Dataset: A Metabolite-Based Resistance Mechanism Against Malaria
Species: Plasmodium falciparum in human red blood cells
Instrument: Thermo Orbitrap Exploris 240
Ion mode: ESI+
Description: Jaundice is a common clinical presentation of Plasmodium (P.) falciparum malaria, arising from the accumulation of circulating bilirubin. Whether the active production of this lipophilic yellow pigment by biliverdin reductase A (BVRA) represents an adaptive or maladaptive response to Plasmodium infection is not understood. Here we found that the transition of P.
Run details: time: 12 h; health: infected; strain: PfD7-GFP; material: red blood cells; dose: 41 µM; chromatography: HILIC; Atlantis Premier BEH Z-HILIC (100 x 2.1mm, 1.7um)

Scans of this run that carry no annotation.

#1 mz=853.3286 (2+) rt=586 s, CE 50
m/z: 880.190,515.151,279.061,278.065,277.062,254.450,240.109,239.106,186.349,175.331
Intensity: 80,129,132,87,443,75,129,1000,79,76

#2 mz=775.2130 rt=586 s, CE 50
m/z: 573.480,537.118,429.209,299.015,298.024,297.021
Intensity: 119,348,131,1000,185,753

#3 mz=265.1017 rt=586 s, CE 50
m/z: 247.092,243.052,114.072,94.115
Intensity: 1000,49,153,54

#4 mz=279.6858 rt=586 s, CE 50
m/z: 94.570,66.643,65.304,60.739,58.414,58.065,52.768
Intensity: 1000,883,834,803,815,900,879

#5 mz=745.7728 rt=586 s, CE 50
m/z: 482.409,371.783,368.263,277.061,261.088
Intensity: 256,254,248,268,1000

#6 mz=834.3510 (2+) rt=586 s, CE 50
m/z: 370.957,329.717,299.028,241.102,240.107,239.106,228.442,205.982,200.242
Intensity: 222,257,279,341,336,1000,244,281,230

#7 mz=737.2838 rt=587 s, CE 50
m/z: 261.088
Intensity: 1000

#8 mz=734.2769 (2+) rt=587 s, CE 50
m/z: 516.157,515.151,384.107,378.903,295.064,277.054,240.109,239.106,199.637,177.474
Intensity: 193,696,53,55,130,682,103,1000,67,65

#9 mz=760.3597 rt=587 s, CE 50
m/z: 721.532,472.162,284.073,283.070,261.089,239.105,224.740,126.826,94.126
Intensity: 220,257,536,1000,272,1000,217,215,279

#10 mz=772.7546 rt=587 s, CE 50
m/z: 535.121,534.129,533.125,338.050,297.021,296.024,295.025,266.973
Intensity: 259,177,57,71,1000,708,569,45

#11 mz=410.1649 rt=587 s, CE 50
m/z: 241.679,239.106,72.425,59.801,58.009
Intensity: 469,1000,533,455,528

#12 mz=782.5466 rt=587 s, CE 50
m/z: 419.409,261.089,111.089,92.945
Intensity: 1000,793,767,720
